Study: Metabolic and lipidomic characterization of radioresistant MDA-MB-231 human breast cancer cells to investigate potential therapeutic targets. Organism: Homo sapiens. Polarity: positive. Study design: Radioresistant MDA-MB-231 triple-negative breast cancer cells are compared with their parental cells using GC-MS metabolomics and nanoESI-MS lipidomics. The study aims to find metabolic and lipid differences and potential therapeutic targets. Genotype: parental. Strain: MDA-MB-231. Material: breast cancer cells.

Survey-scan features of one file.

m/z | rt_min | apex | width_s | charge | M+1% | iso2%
1061.6 | 0.01 | 1.2e4 | 1 | - | - | -
616.5 | 0.02 | 1.6e4 | 2 | - | - | -
532.4 | 0.02 | 1.9e4 | 1 | - | - | -
1072.5 | 0.02 | 1.6e4 | 3 | - | - | -
1044.1 | 0.02 | 1.6e4 | 2 | - | - | -
640.7 | 0.02 | 1.5e4 | 1 | - | - | -
631.7 | 0.02 | 1.0e4 | 1 | - | - | -
598.3 | 0.02 | 1.6e4 | 1 | - | - | -
798.7 | 0.02 | 1.5e4 | 1 | - | - | -
596.5 | 0.02 | 1.4e4 | 5 | - | - | -
625.6 | 0.02 | 1.4e4 | 1 | - | - | -
735.2 | 0.02 | 1.3e4 | 1 | - | - | -
597.6 | 0.02 | 1.3e4 | 0 | - | - | -
749.5 | 0.02 | 1.1e4 | 2 | - | - | -
1068.3 | 0.02 | 1.0e4 | 2 | - | - | -
1020.5 | 0.02 | 1.0e4 | 1 | - | - | -
625.8 | 0.02 | 1.7e4 | 9 | - | - | -
906.0 | 0.02 | 1.3e4 | 2 | - | - | -
630.4 | 0.02 | 1.1e4 | 1 | - | - | -
523.2 | 0.02 | 1.1e4 | 1 | - | - | -
1065.4 | 0.02 | 1.1e4 | 1 | - | - | -
1097.6 | 0.02 | 9.8e3 | 0 | - | - | -
678.3 | 0.02 | 9.7e3 | 1 | - | - | -
932.5 | 0.02 | 9.5e3 | 1 | - | - | -
746.2 | 0.02 | 2.0e4 | 2 | - | - | -
522.3 | 0.02 | 1.8e4 | 3 | - | - | -
591.9 | 0.02 | 1.8e4 | 1 | - | - | -
762.9 | 0.02 | 1.7e4 | 1 | - | - | -
687.0 | 0.02 | 1.7e4 | 5 | - | - | -
640.1 | 0.02 | 1.2e4 | 1 | - | - | -
749.7 | 0.02 | 1.1e4 | 1 | - | - | -
649.0 | 0.02 | 1.1e4 | 2 | - | - | -
1131.6 | 0.03 | 1.3e4 | 1 | - | - | -
1054.0 | 0.03 | 1.2e4 | 2 | - | - | -
642.4 | 0.03 | 1.2e4 | 3 | - | - | -
839.9 | 0.03 | 1.2e4 | 2 | - | - | -
836.6 | 0.03 | 1.2e4 | 1 | - | - | -
918.2 | 0.03 | 1.1e4 | 1 | - | - | -
716.5 | 0.03 | 1.1e4 | 2 | - | - | -
926.6 | 0.03 | 1.0e4 | 2 | - | - | -
1171.0 | 0.03 | 1.0e4 | 1 | - | - | -
675.4 | 0.03 | 1.0e4 | 1 | - | - | -
597.9 | 0.03 | 1.5e4 | 2 | - | - | -
841.0 | 0.03 | 1.5e4 | 3 | - | - | -
829.1 | 0.03 | 1.4e4 | 1 | - | - | -
808.0 | 0.03 | 1.3e4 | 1 | - | - | -
1128.9 | 0.03 | 1.1e4 | 2 | - | - | -
794.9 | 0.03 | 1.1e4 | 1 | - | - | -
606.0 | 0.03 | 1.0e4 | 1 | - | - | -
1015.1 | 0.03 | 1.0e4 | 1 | - | - | -
706.8 | 0.03 | 2.0e4 | 1 | - | - | -
1033.5 | 0.03 | 1.7e4 | 3 | - | - | -
684.3 | 0.03 | 1.4e4 | 1 | - | - | -
583.3 | 0.03 | 1.3e4 | 1 | - | - | -
677.0 | 0.03 | 1.3e4 | 1 | - | - | -
679.4 | 0.03 | 1.3e4 | 1 | - | - | -
583.1 | 0.03 | 1.3e4 | 4 | - | - | -
600.2 | 0.03 | 1.2e4 | 3 | - | - | -
736.4 | 0.03 | 9.4e3 | 1 | - | - | -
579.7 | 0.03 | 1.9e4 | 5 | - | - | -
811.2 | 0.03 | 1.5e4 | 2 | - | - | -
575.5 | 0.03 | 1.3e4 | 1 | - | - | -
752.3 | 0.03 | 1.2e4 | 4 | - | - | -
1086.8 | 0.03 | 1.2e4 | 2 | - | - | -
1057.9 | 0.03 | 1.2e4 | 1 | - | - | -
1099.1 | 0.03 | 1.0e4 | 1 | - | - | -
798.7 | 0.03 | 1.6e4 | 3 | - | - | -
690.4 | 0.03 | 1.5e4 | 2 | - | - | -
1055.8 | 0.03 | 1.5e4 | 2 | - | - | -
810.2 | 0.03 | 1.4e4 | 1 | - | - | -
838.2 | 0.03 | 1.4e4 | 1 | - | - | -
1057.3 | 0.03 | 1.3e4 | 1 | - | - | -
1007.2 | 0.03 | 1.2e4 | 2 | - | - | -
780.7 | 0.03 | 1.1e4 | 1 | - | - | -
917.8 | 0.03 | 9.5e3 | 1 | - | - | -
778.3 | 0.04 | 2.0e4 | 2 | - | - | -
1014.8 | 0.04 | 2.0e4 | 0 | - | - | -
766.4 | 0.04 | 1.8e4 | 7 | - | - | -
1055.4 | 0.04 | 1.7e4 | 2 | - | - | -
1034.5 | 0.04 | 1.6e4 | 8 | - | - | -
850.9 | 0.04 | 1.3e4 | 1 | - | - | -
1090.2 | 0.04 | 1.2e4 | 1 | - | - | -
591.8 | 0.04 | 1.8e4 | 1 | - | - | -
756.6 | 0.04 | 1.4e4 | 2 | - | - | -
1028.3 | 0.04 | 1.4e4 | 2 | - | - | -
656.2 | 0.04 | 1.3e4 | 1 | - | - | -
1129.6 | 0.04 | 1.3e4 | 2 | - | - | -
843.2 | 0.04 | 1.3e4 | 1 | - | - | -
646.8 | 0.04 | 1.1e4 | 1 | - | - | -
681.2 | 0.04 | 1.0e4 | 2 | - | - | -
654.8 | 0.04 | 1.0e4 | 1 | - | - | -
644.1 | 0.04 | 9.7e3 | 1 | - | - | -
1071.5 | 0.04 | 1.7e4 | 3 | - | - | -
640.7 | 0.04 | 1.5e4 | 2 | - | - | -
1072.1 | 0.04 | 1.5e4 | 6 | 1 | 74 | -
620.7 | 0.04 | 1.1e4 | 1 | - | - | -
1027.5 | 0.04 | 1.1e4 | 2 | - | - | -
771.6 | 0.04 | 1.0e4 | 2 | - | - | -
566.7 | 0.04 | 9.6e3 | 1 | - | - | -
608.0 | 0.04 | 2.0e4 | 13 | - | - | -
1038.5 | 0.04 | 1.9e4 | 2 | - | - | -
777.3 | 0.04 | 1.8e4 | 1 | - | - | -
522.0 | 0.04 | 1.8e4 | 2 | - | - | -
631.0 | 0.04 | 1.7e4 | 5 | 1 | 52 | -
945.3 | 0.04 | 1.5e4 | 2 | - | - | -
676.9 | 0.04 | 1.4e4 | 3 | - | - | -
829.5 | 0.04 | 1.3e4 | 1 | - | - | -
791.6 | 0.04 | 1.3e4 | 2 | - | - | -
840.4 | 0.04 | 1.3e4 | 4 | - | - | -
1071.8 | 0.04 | 1.9e4 | 5 | - | - | -
747.0 | 0.04 | 1.6e4 | 1 | - | - | -
522.9 | 0.04 | 1.6e4 | 2 | - | - | -
537.2 | 0.04 | 1.3e4 | 4 | - | - | -
1084.6 | 0.04 | 1.2e4 | 2 | - | - | -
1019.6 | 0.04 | 1.2e4 | 1 | - | - | -
1102.4 | 0.04 | 1.2e4 | 1 | - | - | -
844.2 | 0.04 | 1.1e4 | 1 | - | - | -
781.6 | 0.04 | 1.1e4 | 1 | - | - | -
1157.0 | 0.04 | 1.1e4 | 1 | - | - | -
1088.3 | 0.04 | 9.7e3 | 1 | - | - | -
895.9 | 0.05 | 2.1e4 | 2 | - | - | -
1036.5 | 0.05 | 1.9e4 | 0 | 1 | 69 | -
769.5 | 0.05 | 1.6e4 | 2 | - | - | -
593.5 | 0.05 | 1.6e4 | 2 | - | - | -
774.1 | 0.05 | 1.6e4 | 1 | - | - | -
838.5 | 0.05 | 1.4e4 | 2 | - | - | -
1062.8 | 0.05 | 1.2e4 | 1 | - | - | -
1155.5 | 0.05 | 1.2e4 | 1 | - | - | -
633.0 | 0.05 | 1.1e4 | 2 | - | - | -
987.6 | 0.05 | 1.1e4 | 1 | - | - | -
688.7 | 0.05 | 1.0e4 | 1 | - | - | -
1061.5 | 0.05 | 1.0e4 | 1 | - | - | -
735.0 | 0.05 | 1.6e4 | 1 | - | - | -
1110.8 | 0.05 | 1.5e4 | 1 | - | - | -
1039.1 | 0.05 | 1.4e4 | 2 | - | - | -
847.1 | 0.05 | 1.2e4 | 1 | - | - | -
638.1 | 0.05 | 1.2e4 | 2 | - | - | -
960.4 | 0.05 | 1.1e4 | 2 | - | - | -
717.5 | 0.05 | 1.0e4 | 1 | - | - | -
1034.7 | 0.05 | 1.9e4 | 12 | - | - | -
615.0 | 0.05 | 1.9e4 | 5 | - | - | -
1041.2 | 0.05 | 1.6e4 | 3 | 1 | 104 | -
794.7 | 0.05 | 1.5e4 | 2 | - | - | -
629.3 | 0.05 | 1.4e4 | 2 | - | - | -
645.1 | 0.05 | 1.3e4 | 3 | - | - | -
600.9 | 0.05 | 1.3e4 | 1 | - | - | -
792.0 | 0.05 | 1.3e4 | 1 | - | - | -
639.0 | 0.05 | 1.3e4 | 0 | - | - | -
639.4 | 0.05 | 1.2e4 | 1 | - | - | -
693.3 | 0.05 | 1.2e4 | 3 | - | - | -
839.2 | 0.05 | 1.2e4 | 2 | - | - | -
1015.8 | 0.05 | 1.2e4 | 1 | - | - | -
1053.7 | 0.05 | 1.2e4 | 2 | - | - | -
731.7 | 0.05 | 1.1e4 | 2 | - | - | -
621.7 | 0.05 | 1.1e4 | 1 | - | - | -
627.3 | 0.05 | 1.8e4 | 3 | - | - | -
806.7 | 0.05 | 1.7e4 | 3 | 1 | 68 | -
626.2 | 0.05 | 1.7e4 | 5 | - | - | -
1170.4 | 0.05 | 1.5e4 | 3 | - | - | -
824.0 | 0.05 | 1.5e4 | 3 | - | - | -
692.4 | 0.05 | 1.3e4 | 2 | - | - | -
825.4 | 0.05 | 1.3e4 | 0 | - | - | -
961.1 | 0.05 | 1.2e4 | 2 | - | - | -
904.4 | 0.05 | 1.2e4 | 1 | - | - | -
1156.0 | 0.05 | 1.2e4 | 1 | - | - | -
944.9 | 0.05 | 1.2e4 | 1 | - | - | -
684.9 | 0.05 | 1.1e4 | 1 | - | - | -
1075.6 | 0.05 | 1.1e4 | 2 | - | - | -
658.3 | 0.05 | 1.1e4 | 1 | - | - | -
1086.3 | 0.05 | 1.1e4 | 1 | - | - | -
1052.8 | 0.05 | 9.5e3 | 1 | - | - | -
1044.1 | 0.05 | 1.6e4 | 3 | 1 | 71 | -
1057.2 | 0.05 | 1.4e4 | 1 | 1 | 83 | -
985.9 | 0.05 | 1.4e4 | 2 | - | - | -
1043.7 | 0.06 | 1.6e4 | 2 | - | - | -
642.9 | 0.06 | 1.5e4 | 1 | - | - | -
683.8 | 0.06 | 1.4e4 | 2 | - | - | -
1026.3 | 0.06 | 1.4e4 | 2 | - | - | -
681.0 | 0.06 | 1.3e4 | 2 | - | - | -
763.4 | 0.06 | 1.2e4 | 1 | - | - | -
730.7 | 0.06 | 1.2e4 | 1 | - | - | -
692.5 | 0.06 | 1.2e4 | 3 | - | - | -
850.1 | 0.06 | 1.2e4 | 2 | - | - | -
631.4 | 0.06 | 1.1e4 | 1 | - | - | -
685.9 | 0.06 | 1.1e4 | 1 | - | - | -
678.6 | 0.06 | 1.1e4 | 2 | - | - | -
615.6 | 0.06 | 1.0e4 | 1 | - | - | -
658.8 | 0.06 | 9.5e3 | 1 | - | - | -
624.7 | 0.06 | 2.0e4 | 4 | - | - | -
814.6 | 0.06 | 1.9e4 | 2 | - | - | -
986.1 | 0.06 | 1.7e4 | 2 | - | - | -
790.7 | 0.06 | 1.6e4 | 3 | - | - | -
688.2 | 0.06 | 1.3e4 | 3 | - | - | -
1102.6 | 0.06 | 1.3e4 | 1 | - | - | -
1007.6 | 0.06 | 1.3e4 | 1 | - | - | -
1070.8 | 0.06 | 1.2e4 | 2 | - | - | -
598.5 | 0.06 | 1.2e4 | 1 | - | - | -
550.4 | 0.06 | 1.2e4 | 4 | - | - | -
480.7 | 0.06 | 1.2e4 | 2 | - | - | -
849.3 | 0.06 | 1.2e4 | 1 | - | - | -
1101.3 | 0.06 | 1.1e4 | 1 | - | - | -
1063.1 | 0.06 | 1.1e4 | 1 | - | - | -
1024.4 | 0.06 | 1.1e4 | 2 | 1 | 85 | -
724.3 | 0.06 | 9.6e3 | 1 | - | - | -
564.2 | 0.06 | 2.0e4 | 3 | - | - | -
896.7 | 0.06 | 1.6e4 | 4 | - | - | -
668.1 | 0.06 | 1.4e4 | 3 | - | - | -
619.3 | 0.06 | 1.2e4 | 1 | - | - | -
606.1 | 0.06 | 1.2e4 | 1 | - | - | -
850.5 | 0.06 | 1.2e4 | 2 | - | - | -
1082.2 | 0.06 | 1.1e4 | 2 | 1 | 90 | -
686.7 | 0.06 | 1.1e4 | 2 | - | - | -
906.0 | 0.06 | 1.1e4 | 2 | - | - | -
768.4 | 0.06 | 2.0e4 | 2 | - | - | -
773.1 | 0.06 | 1.8e4 | 4 | - | - | -
592.0 | 0.06 | 1.7e4 | 5 | - | - | -
585.4 | 0.06 | 1.7e4 | 3 | - | - | -
1060.0 | 0.06 | 1.4e4 | 2 | - | - | -
850.9 | 0.06 | 1.3e4 | 1 | - | - | -
597.0 | 0.06 | 1.3e4 | 1 | - | - | -
1028.1 | 0.06 | 1.3e4 | 3 | - | - | -
1094.9 | 0.06 | 1.1e4 | 1 | - | - | -
584.2 | 0.06 | 1.1e4 | 3 | - | - | -
766.1 | 0.06 | 9.3e3 | 1 | - | - | -
798.3 | 0.06 | 2.0e4 | 8 | - | - | -
1054.4 | 0.06 | 1.6e4 | 5 | - | - | -
722.4 | 0.06 | 1.4e4 | 2 | - | - | -
1069.5 | 0.06 | 1.3e4 | 4 | - | - | -
668.5 | 0.06 | 1.2e4 | 1 | - | - | -
1086.6 | 0.06 | 1.2e4 | 1 | - | - | -
617.7 | 0.06 | 1.1e4 | 2 | - | - | -
676.4 | 0.06 | 1.0e4 | 1 | - | - | -
777.5 | 0.07 | 1.9e4 | 3 | 1 | 66 | -
577.3 | 0.07 | 1.9e4 | 12 | - | - | -
633.1 | 0.07 | 1.6e4 | 1 | - | - | -
749.5 | 0.07 | 1.5e4 | 3 | 1 | 65 | -
827.8 | 0.07 | 1.5e4 | 2 | - | - | -
780.4 | 0.07 | 1.7e4 | 2 | - | - | -
742.5 | 0.07 | 1.6e4 | 2 | - | - | -
764.0 | 0.07 | 1.4e4 | 2 | - | - | -
703.9 | 0.07 | 1.4e4 | 1 | - | - | -
629.0 | 0.07 | 1.4e4 | 6 | - | - | -
780.7 | 0.07 | 1.3e4 | 1 | - | - | -
1130.1 | 0.07 | 1.2e4 | 2 | - | - | -
755.8 | 0.07 | 1.2e4 | 1 | - | - | -
844.0 | 0.07 | 1.1e4 | 2 | - | - | -
847.4 | 0.07 | 1.1e4 | 3 | - | - | -
810.5 | 0.07 | 2.1e4 | 4 | - | - | -
769.4 | 0.07 | 2.0e4 | 4 | 1 | 65 | -
814.0 | 0.07 | 1.6e4 | 4 | - | - | -
805.6 | 0.07 | 1.6e4 | 2 | - | - | -
830.5 | 0.07 | 1.6e4 | 4 | - | - | -
686.2 | 0.07 | 1.5e4 | 4 | - | - | -
586.0 | 0.07 | 1.4e4 | 2 | - | - | -
724.4 | 0.07 | 1.3e4 | 1 | - | - | -
599.1 | 0.07 | 1.3e4 | 1 | - | - | -
791.6 | 0.07 | 1.3e4 | 1 | - | - | -
795.1 | 0.07 | 1.2e4 | 1 | - | - | -
1088.6 | 0.07 | 1.2e4 | 1 | - | - | -
1055.6 | 0.07 | 1.1e4 | 2 | - | - | -
1108.9 | 0.07 | 1.1e4 | 1 | - | - | -
1021.3 | 0.07 | 1.0e4 | 1 | - | - | -
705.0 | 0.07 | 1.0e4 | 2 | - | - | -
1020.0 | 0.07 | 9.8e3 | 0 | - | - | -
834.1 | 0.07 | 2.1e4 | 6 | - | - | -
746.9 | 0.07 | 2.1e4 | 1 | - | - | -
707.8 | 0.07 | 1.7e4 | 4 | - | - | -
523.2 | 0.07 | 1.7e4 | 3 | - | - | -
1042.8 | 0.07 | 1.6e4 | 2 | - | - | -
522.4 | 0.07 | 1.6e4 | 6 | - | - | -
582.8 | 0.07 | 1.4e4 | 5 | - | - | -
768.8 | 0.07 | 1.3e4 | 1 | - | - | -
825.7 | 0.07 | 1.3e4 | 3 | - | - | -
1040.1 | 0.07 | 1.2e4 | 1 | - | - | -
975.7 | 0.07 | 1.2e4 | 1 | - | - | -
1155.7 | 0.07 | 1.1e4 | 3 | - | - | -
641.7 | 0.07 | 1.1e4 | 1 | - | - | -
628.6 | 0.07 | 1.1e4 | 1 | - | - | -
679.6 | 0.07 | 1.0e4 | 1 | - | - | -
579.3 | 0.07 | 2.0e4 | 3 | - | - | -
630.6 | 0.07 | 1.7e4 | 2 | - | - | -
615.3 | 0.07 | 1.7e4 | 4 | - | - | -
1037.3 | 0.07 | 1.6e4 | 4 | - | - | -
1044.6 | 0.07 | 1.2e4 | 1 | - | - | -
1061.2 | 0.07 | 1.2e4 | 1 | - | - | -
685.1 | 0.08 | 1.8e4 | 5 | - | - | -
776.3 | 0.08 | 1.5e4 | 5 | - | - | -
848.8 | 0.08 | 1.4e4 | 1 | - | - | -
1056.5 | 0.08 | 1.4e4 | 8 | - | - | -
1071.2 | 0.08 | 1.4e4 | 1 | - | - | -
672.0 | 0.08 | 1.2e4 | 3 | - | - | -
580.9 | 0.08 | 1.2e4 | 1 | - | - | -
1069.8 | 0.08 | 1.1e4 | 3 | - | - | -
1060.9 | 0.08 | 1.1e4 | 2 | - | - | -
987.6 | 0.08 | 1.1e4 | 1 | - | - | -
1103.6 | 0.08 | 9.6e3 | 1 | - | - | -
895.5 | 0.08 | 1.8e4 | 5 | - | - | -
1058.8 | 0.08 | 1.5e4 | 5 | - | - | -
959.8 | 0.08 | 1.4e4 | 1 | - | - | -
754.3 | 0.08 | 1.3e4 | 3 | - | - | -
1128.5 | 0.08 | 1.2e4 | 1 | - | - | -
1027.5 | 0.08 | 1.2e4 | 2 | - | - | -
851.4 | 0.08 | 1.1e4 | 1 | - | - | -
1067.4 | 0.08 | 1.1e4 | 2 | 1 | 88 | -
616.2 | 0.08 | 1.1e4 | 3 | - | - | -
1031.0 | 0.08 | 1.0e4 | 1 | - | - | -
632.0 | 0.08 | 9.7e3 | 1 | - | - | -
1036.9 | 0.08 | 2.1e4 | 8 | - | - | -
1073.7 | 0.08 | 2.1e4 | 2 | - | - | -
734.9 | 0.08 | 1.9e4 | 1 | - | - | -
823.7 | 0.08 | 1.9e4 | 3 | - | - | -
617.1 | 0.08 | 1.9e4 | 5 | - | - | -
748.4 | 0.08 | 1.8e4 | 8 | - | - | -
757.9 | 0.08 | 1.7e4 | 2 | - | - | -
776.6 | 0.08 | 1.6e4 | 2 | - | - | -
985.9 | 0.08 | 1.5e4 | 1 | - | - | -
1033.4 | 0.08 | 1.4e4 | 5 | - | - | -
907.3 | 0.08 | 1.3e4 | 1 | - | - | -
1043.3 | 0.08 | 1.3e4 | 2 | - | - | -
774.2 | 0.08 | 1.2e4 | 1 | - | - | -
690.2 | 0.08 | 1.2e4 | 2 | - | - | -
657.5 | 0.08 | 1.1e4 | 2 | - | - | -
622.1 | 0.08 | 1.1e4 | 1 | - | - | -
1000.1 | 0.08 | 1.1e4 | 1 | - | - | -
509.7 | 0.08 | 1.0e4 | 1 | - | - | -
604.8 | 0.08 | 1.0e4 | 1 | - | - | -
669.3 | 0.08 | 1.0e4 | 1 | - | - | -
1006.9 | 0.08 | 9.7e3 | 1 | - | - | -
792.6 | 0.08 | 2.0e4 | 2 | - | - | -
831.4 | 0.08 | 1.9e4 | 16 | - | - | -
795.9 | 0.08 | 1.7e4 | 3 | - | - | -
841.0 | 0.08 | 1.3e4 | 5 | - | - | -
1046.7 | 0.08 | 1.2e4 | 1 | - | - | -
730.7 | 0.08 | 1.0e4 | 1 | - | - | -
957.0 | 0.08 | 1.0e4 | 2 | - | - | -
648.7 | 0.08 | 9.5e3 | 3 | - | - | -
1058.3 | 0.08 | 2.0e4 | 3 | - | - | -
798.1 | 0.08 | 1.8e4 | 2 | - | - | -
807.4 | 0.08 | 1.6e4 | 2 | - | - | -
647.2 | 0.08 | 1.4e4 | 2 | - | - | -
533.2 | 0.08 | 1.4e4 | 5 | - | - | -
836.7 | 0.08 | 1.4e4 | 3 | - | - | -
485.2 | 0.08 | 1.2e4 | 3 | - | - | -
678.5 | 0.08 | 1.2e4 | 2 | - | - | -
1046.1 | 0.08 | 1.1e4 | 1 | - | - | -
655.6 | 0.08 | 1.1e4 | 2 | - | - | -
1075.6 | 0.08 | 1.1e4 | 1 | - | - | -
1084.8 | 0.08 | 1.1e4 | 1 | 1 | 101 | -
771.5 | 0.08 | 9.9e3 | 2 | - | - | -
1086.3 | 0.08 | 9.7e3 | 1 | - | - | -
585.2 | 0.09 | 2.1e4 | 4 | - | - | -
797.5 | 0.09 | 1.8e4 | 4 | - | - | -
704.3 | 0.09 | 1.7e4 | 5 | - | - | -
640.6 | 0.09 | 1.6e4 | 10 | - | - | -
1039.6 | 0.09 | 1.6e4 | 4 | 1 | 78 | -
1043.0 | 0.09 | 1.5e4 | 8 | - | - | -
628.7 | 0.09 | 1.4e4 | 2 | - | - | -
777.6 | 0.09 | 1.3e4 | 1 | - | - | -
719.0 | 0.09 | 1.3e4 | 2 | - | - | -
564.7 | 0.09 | 1.2e4 | 4 | - | - | -
1030.4 | 0.09 | 1.0e4 | 1 | - | - | -
1105.3 | 0.09 | 9.9e3 | 1 | - | - | -
1100.2 | 0.09 | 9.7e3 | 1 | - | - | -
811.4 | 0.09 | 1.7e4 | 2 | - | - | -
843.0 | 0.09 | 1.6e4 | 4 | - | - | -
896.8 | 0.09 | 1.5e4 | 5 | - | - | -
1070.8 | 0.09 | 1.3e4 | 3 | - | - | -
826.9 | 0.09 | 1.3e4 | 3 | - | - | -
1028.3 | 0.09 | 1.1e4 | 1 | - | - | -
693.8 | 0.09 | 1.1e4 | 4 | - | - | -
845.1 | 0.09 | 1.1e4 | 2 | - | - | -
1073.1 | 0.09 | 1.0e4 | 1 | - | - | -
598.6 | 0.09 | 1.8e4 | 4 | - | - | -
754.6 | 0.09 | 1.6e4 | 4 | - | - | -
537.3 | 0.09 | 1.4e4 | 2 | - | - | -
945.3 | 0.09 | 1.4e4 | 4 | - | - | -
1032.2 | 0.09 | 1.3e4 | 1 | - | - | -
668.1 | 0.09 | 1.3e4 | 2 | - | - | -
773.6 | 0.09 | 1.3e4 | 4 | - | - | -
831.2 | 0.09 | 1.2e4 | 3 | - | - | -
565.2 | 0.09 | 1.2e4 | 2 | - | - | -
1170.5 | 0.09 | 1.1e4 | 1 | - | - | -
850.6 | 0.09 | 1.1e4 | 1 | - | - | -
931.2 | 0.09 | 1.0e4 | 1 | - | - | -
581.0 | 0.09 | 1.0e4 | 1 | - | - | -
626.3 | 0.09 | 2.0e4 | 7 | - | - | -
1061.6 | 0.09 | 1.9e4 | 2 | - | - | -
606.8 | 0.09 | 1.8e4 | 6 | - | - | -
1028.7 | 0.09 | 1.6e4 | 3 | - | - | -
643.3 | 0.09 | 1.4e4 | 2 | - | - | -
828.3 | 0.09 | 1.3e4 | 3 | - | - | -
639.0 | 0.09 | 1.3e4 | 6 | - | - | -
731.8 | 0.09 | 1.2e4 | 1 | - | - | -
838.6 | 0.09 | 1.2e4 | 2 | - | - | -
793.7 | 0.09 | 1.2e4 | 2 | - | - | -
583.3 | 0.09 | 1.1e4 | 2 | - | - | -
823.4 | 0.10 | 2.1e4 | 4 | - | - | -
1168.4 | 0.10 | 2.0e4 | 7 | - | - | -
986.6 | 0.10 | 1.5e4 | 3 | - | - | -
1032.9 | 0.10 | 1.4e4 | 1 | 1 | 104 | -
